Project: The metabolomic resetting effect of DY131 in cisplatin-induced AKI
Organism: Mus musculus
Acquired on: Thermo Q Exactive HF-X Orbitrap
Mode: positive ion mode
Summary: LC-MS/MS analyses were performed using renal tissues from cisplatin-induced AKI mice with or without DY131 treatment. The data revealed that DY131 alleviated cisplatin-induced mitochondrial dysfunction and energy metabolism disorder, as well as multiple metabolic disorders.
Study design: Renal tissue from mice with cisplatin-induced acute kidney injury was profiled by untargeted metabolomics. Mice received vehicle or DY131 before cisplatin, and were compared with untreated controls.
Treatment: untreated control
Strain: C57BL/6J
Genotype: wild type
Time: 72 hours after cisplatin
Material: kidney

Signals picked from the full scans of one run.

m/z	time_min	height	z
369.2	9.29	2.8e5	1
185.6	9.29	1.4e4	-
260.1	9.29	8.4e3	-
151.6	9.31	2.9e5	-
237.2	9.31	7.1e4	-
297.9	9.31	1.4e4	-
225.2	9.32	8.5e4	-
209.2	9.32	7.9e4	-
325.2	9.32	3.0e4	-
432.2	9.32	1.2e4	-
83.1	9.35	2.5e5	-
165.1	9.35	1.9e5	-
345.1	9.35	1.0e4	-
210.2	9.37	2.1e4	-
213.6	9.37	1.9e4	-
279.1	9.37	1.5e4	-
297.1	9.37	1.5e4	-
230.2	9.37	1.2e4	-
264.2	9.37	1.0e4	-
392.9	9.37	8.2e3	-
373.9	9.39	9.4e3	-
195.1	9.40	2.5e4	-
360.1	9.40	8.2e3	-
234.1	9.42	2.6e4	-
282.2	9.42	9.0e3	-
302.1	9.42	6.9e3	-
237.2	9.43	7.4e4	-
267.1	9.45	1.1e4	-
177.1	9.48	2.9e4	-
195.1	9.48	2.0e4	-
476.3	9.50	3.4e4	-
183.1	9.50	1.6e4	-
380.9	9.50	7.2e3	-
310.2	9.51	7.8e4	-
237.2	9.51	7.1e4	-
179.1	9.51	2.0e4	-
251.2	9.51	1.2e4	-
307.2	9.51	1.2e4	-
263.0	9.51	1.1e4	-
216.1	9.51	9.7e3	-
255.1	9.51	9.7e3	-
433.3	9.51	9.5e3	-
240.1	9.51	8.6e3	-
476.8	9.53	1.5e4	-
294.2	9.53	1.5e4	-
261.1	9.53	1.2e4	-
315.1	9.53	7.6e3	-
152.1	9.55	9.3e4	-
195.1	9.55	2.6e4	-
297.1	9.55	1.3e4	-
250.2	9.55	9.0e3	-
302.1	9.55	8.1e3	-
206.2	9.56	3.6e5	-
206.7	9.56	7.4e4	-
236.1	9.56	7.4e4	-
326.2	9.56	3.5e4	-
257.1	9.56	2.7e4	-
161.1	9.58	1.4e4	-
82.1	9.59	1.4e4	-
192.1	9.59	8.4e3	-
81.1	9.59	7.6e3	-
254.1	9.61	2.0e4	-
76.1	9.61	1.1e4	-
282.2	9.61	9.1e3	-
234.1	9.63	1.8e4	-
290.1	9.63	9.3e3	-
236.1	9.64	7.3e4	-
412.2	9.64	2.0e4	-
176.1	9.64	1.1e4	-
508.0	9.64	9.9e3	-
209.2	9.66	9.3e4	-
310.2	9.66	7.9e4	1
225.2	9.66	7.6e4	-
74.1	9.66	5.6e4	-
351.2	9.66	2.7e4	-
430.2	9.66	2.4e4	-
279.1	9.66	1.1e4	-
159.1	9.67	5.4e4	-
72.1	9.67	2.5e4	-
215.1	9.67	1.2e4	-
538.2	9.67	5.5e3	-
105.1	9.69	1.6e4	-
292.2	9.69	1.5e4	-
256.3	9.71	3.0e4	-
210.1	9.71	1.5e4	-
297.1	9.71	1.1e4	-
282.2	9.71	1.0e4	-
307.2	9.71	8.7e3	-
402.1	9.72	9.5e3	-
359.1	9.74	6.2e4	-
179.1	9.74	1.7e4	-
252.7	9.74	1.5e4	-
264.2	9.74	1.0e4	-
209.2	9.75	9.0e4	-
252.2	9.75	7.1e4	-
457.2	9.79	9.1e3	-
684.2	9.79	8.7e3	-
237.2	9.80	7.8e4	-
179.1	9.80	1.7e4	-
279.2	9.80	1.5e4	-
82.1	9.80	1.1e4	-
195.1	9.82	3.1e4	-
246.1	9.82	8.5e3	-
244.2	9.84	1.5e4	-
420.3	9.84	1.1e4	-
325.2	9.85	3.0e4	-
280.2	9.85	2.4e4	-
269.1	9.85	1.9e4	-
375.1	9.85	1.6e4	-
294.2	9.85	1.4e4	-
310.2	9.87	7.2e4	-
185.1	9.87	2.6e4	-
281.1	9.87	1.5e4	-
433.3	9.87	7.6e3	-
279.0	9.87	5.5e3	-
106.1	9.88	8.2e4	-
288.3	9.90	2.5e5	-
225.2	9.90	8.2e4	-
223.0	9.90	3.7e4	-
344.2	9.90	2.6e4	-
235.1	9.90	9.0e3	-
76.1	9.90	7.2e3	-
248.1	9.90	6.6e3	-
281.0	9.92	4.6e4	-
85.1	9.92	2.5e4	-
242.2	9.92	2.4e4	-
253.2	9.92	1.4e4	-
160.1	9.92	1.2e4	-
251.2	9.92	1.1e4	-
264.2	9.92	8.9e3	-
276.1	9.92	8.3e3	-
328.2	9.93	7.4e4	1
181.0	9.95	2.6e5	-
237.2	9.95	9.9e4	-
307.2	9.95	8.8e3	-
298.9	9.95	7.9e3	-
216.1	9.95	7.1e3	-
194.2	9.96	1.8e5	-
153.1	9.96	7.4e4	-
149.1	9.96	4.2e4	-
238.2	9.96	3.8e4	-
258.1	9.96	3.4e4	-
221.1	9.96	2.3e4	-
191.0	9.96	2.2e4	-
179.1	9.96	2.2e4	-
244.2	9.96	1.4e4	-
270.2	9.96	1.4e4	-
209.2	9.98	1.2e5	1
212.2	9.98	7.9e4	-
289.3	9.98	4.8e4	-
103.1	9.98	1.8e4	-
235.2	9.98	1.0e4	-
83.1	10.00	3.1e5	-
199.2	10.00	3.8e4	-
220.9	10.00	3.0e4	-
97.1	10.01	2.1e5	-
238.2	10.01	3.6e4	-
235.9	10.01	2.2e4	-
233.9	10.01	2.1e4	-
233.2	10.01	1.4e4	-
250.2	10.01	1.3e4	-
214.1	10.01	1.2e4	-
324.1	10.01	1.0e4	-
220.1	10.01	8.8e3	-
262.2	10.01	7.8e3	-
181.0	10.04	1.5e5	-
663.5	10.04	1.8e4	1
307.2	10.04	8.6e3	-
177.1	10.06	6.2e4	-
305.1	10.06	5.5e3	-
310.2	10.08	5.7e4	-
191.2	10.08	4.6e4	1
187.1	10.08	3.6e4	-
325.2	10.08	2.1e4	-
235.2	10.08	1.2e4	-
323.2	10.08	1.1e4	-
260.1	10.08	8.4e3	-
75.0	10.08	5.8e3	-
240.2	10.08	5.0e3	-
256.3	10.09	2.5e5	1
225.2	10.09	6.2e4	-
244.2	10.09	9.5e3	-
121.1	10.11	1.8e4	-
287.1	10.11	8.1e3	-
303.1	10.11	6.5e3	-
199.2	10.12	3.0e4	-
238.2	10.14	3.0e4	-
297.2	10.14	6.5e3	-
134.1	10.16	2.4e4	-
315.1	10.16	1.4e4	-
235.2	10.16	9.4e3	-
82.1	10.16	8.4e3	-
153.1	10.17	5.9e4	-
611.2	10.17	4.8e3	-
187.1	10.21	3.8e4	-
199.2	10.21	3.1e4	-
360.1	10.21	1.2e4	-
330.1	10.21	8.6e3	-
433.3	10.21	7.6e3	-
303.1	10.21	5.1e3	-
435.2	10.21	4.5e3	-
153.1	10.22	6.1e4	-
217.1	10.24	8.7e3	-
181.0	10.26	1.2e5	-
225.2	10.26	4.9e4	-
196.1	10.26	1.3e4	-
329.2	10.26	9.3e3	-
214.1	10.26	6.6e3	-
211.2	10.27	1.5e4	-
242.2	10.27	1.5e4	-
323.1	10.27	1.1e4	-
402.1	10.27	8.6e3	-
241.2	10.27	7.9e3	-
269.0	10.27	7.8e3	-
338.1	10.27	5.9e3	-
303.1	10.27	5.7e3	-
212.2	10.29	3.9e4	-
196.2	10.29	1.3e4	-
260.2	10.29	5.9e3	-
190.1	10.31	1.7e4	-
247.1	10.31	1.6e4	-
302.1	10.31	1.2e4	-
244.9	10.31	6.9e3	-
250.2	10.32	1.0e4	-
186.1	10.32	9.9e3	-
223.1	10.32	7.4e3	-
433.3	10.32	6.5e3	-
346.1	10.34	1.3e4	-
253.2	10.34	8.8e3	-
291.1	10.34	7.5e3	-
611.2	10.34	5.7e3	-
758.2	10.34	5.0e3	-
208.2	10.36	2.0e5	-
265.1	10.37	2.9e4	-
229.2	10.37	6.8e3	-
220.1	10.37	4.7e3	-
307.0	10.37	4.5e3	-
218.1	10.37	4.4e3	-
183.1	10.40	8.7e3	-
234.1	10.40	6.1e3	-
230.9	10.40	4.2e3	-
137.0	10.42	6.6e4	-
140.1	10.42	6.2e4	-
288.1	10.42	3.6e4	-
182.1	10.42	3.5e4	-
247.1	10.42	2.4e4	-
323.2	10.42	9.0e3	-
287.1	10.42	8.7e3	-
420.3	10.42	8.1e3	-
538.2	10.42	6.3e3	-
806.6	10.46	1.1e5	-
199.2	10.46	3.2e4	-
103.1	10.46	1.1e4	-
82.1	10.47	6.1e3	-
173.1	10.49	1.6e4	-
346.9	10.49	1.1e4	-
223.1	10.49	4.9e3	-
303.0	10.49	4.8e3	-
219.1	10.49	4.5e3	-
211.2	10.50	9.6e3	-
250.2	10.50	9.4e3	-
387.1	10.50	5.0e3	-
199.2	10.52	3.5e4	-
221.1	10.52	4.6e3	-
212.2	10.54	5.2e4	-
265.1	10.54	2.4e4	-
161.1	10.54	1.0e4	-
203.0	10.55	5.7e3	-
248.1	10.55	4.7e3	-
792.6	10.57	3.5e5	1
782.6	10.57	1.9e5	1
496.3	10.57	1.9e5	1
758.6	10.57	1.5e5	1
524.4	10.57	1.0e5	-
184.1	10.57	3.3e4	-
197.1	10.57	1.1e4	-
137.0	10.59	5.6e4	-
182.1	10.59	1.9e4	-
170.1	10.60	4.2e4	-
292.2	10.60	9.7e3	-
346.1	10.60	9.5e3	-
402.1	10.60	6.5e3	-
208.2	10.62	1.7e5	-
140.1	10.62	8.1e4	-
199.2	10.62	3.3e4	-
900.8	10.62	1.1e4	-
211.1	10.62	1.0e4	-
685.2	10.62	7.7e3	-
161.1	10.64	8.8e3	-
183.1	10.64	8.5e3	-
245.0	10.64	6.0e3	-
173.1	10.65	2.0e4	-
323.2	10.65	6.9e3	-
199.2	10.67	3.7e4	-
75.0	10.67	3.6e3	-
256.3	10.69	6.7e4	-
265.1	10.69	2.6e4	-
81.0	10.69	1.0e4	-
433.3	10.69	9.8e3	-
907.8	10.70	6.5e3	-
792.6	10.72	3.3e5	-
807.6	10.72	2.0e5	-
758.6	10.72	1.5e5	-
760.6	10.72	6.7e4	-
810.6	10.72	5.9e4	-
170.1	10.72	3.7e4	-
785.6	10.72	3.7e4	-
236.1	10.72	3.6e4	-
902.8	10.72	3.4e4	-
735.6	10.72	2.0e4	-
836.6	10.72	1.9e4	-
904.8	10.72	9.8e3	-
241.1	10.72	8.5e3	-
234.0	10.72	7.9e3	-
298.1	10.72	6.8e3	-
97.1	10.74	9.3e4	-
212.2	10.74	7.3e4	-
876.8	10.74	7.9e3	-
269.1	10.74	7.3e3	-
264.2	10.74	4.6e3	-
208.2	10.75	1.8e5	-
194.2	10.75	1.0e5	-
768.6	10.75	1.3e4	-
704.6	10.75	9.7e3	-
186.1	10.75	9.5e3	-
923.7	10.75	9.0e3	-
901.8	10.75	7.0e3	-
230.2	10.75	7.0e3	-
183.1	10.75	6.8e3	-
734.6	10.77	4.2e4	-
82.1	10.77	6.2e3	-
247.1	10.80	2.5e4	-
903.8	10.80	1.9e4	-
877.8	10.80	4.8e3	-
104.1	10.82	2.8e5	-
113.1	10.82	3.7e4	-
199.2	10.82	3.5e4	-
265.1	10.82	2.4e4	-
289.2	10.82	2.1e4	-
307.1	10.82	6.9e3	-
298.3	10.82	6.0e3	-
87.1	10.83	3.3e5	-
208.2	10.83	1.7e5	-
140.1	10.83	1.0e5	-
223.0	10.85	6.4e3	-
291.1	10.87	8.5e3	-
685.2	10.88	7.4e3	-
224.2	10.92	1.3e4	-
794.6	10.92	6.2e3	-
334.1	10.93	8.8e3	-
108.0	10.95	4.3e4	-
105.1	10.95	1.7e4	-
198.1	10.95	9.8e3	-
203.0	10.95	6.5e3	-
160.9	10.96	1.7e4	-
201.0	10.96	1.1e4	-
218.0	10.96	3.6e3	-
142.1	10.98	6.5e4	-
85.1	10.98	1.7e4	-
196.2	10.98	9.4e3	-
236.1	11.00	3.4e4	-
251.0	11.00	1.6e4	-
284.0	11.00	7.3e3	-
97.1	11.01	9.8e4	-
241.1	11.01	9.5e3	-
758.2	11.01	6.7e3	-
246.1	11.01	6.4e3	-
208.2	11.03	2.0e5	-
177.1	11.03	2.2e4	-
248.1	11.03	8.6e3	-
766.5	11.03	7.5e3	-
194.2	11.04	1.1e5	-
182.1	11.04	2.9e4	-
258.1	11.04	2.0e4	-
186.1	11.04	1.1e4	-
761.6	11.04	5.5e3	-
174.1	11.06	2.2e4	-
381.2	11.06	7.5e3	-
80.0	11.08	4.6e4	-
121.1	11.08	2.0e4	-
257.3	11.08	1.1e4	-
409.2	11.08	6.7e3	-
70.3	11.08	4.5e3	-
104.1	11.09	2.9e5	-
85.1	11.09	2.5e4	-
183.1	11.09	1.0e4	-
196.1	11.11	8.1e3	-
361.0	11.11	5.9e3	-
208.2	11.12	2.2e5	-
142.1	11.12	7.7e4	-
167.2	11.12	7.0e4	-
95.1	11.12	5.9e4	-
256.3	11.12	5.4e4	-
187.1	11.12	5.3e4	-
182.1	11.12	3.8e4	-
198.1	11.12	1.3e4	-
197.1	11.12	1.3e4	-
196.1	11.12	9.1e3	-
758.2	11.12	6.1e3	-
231.0	11.14	1.4e4	-
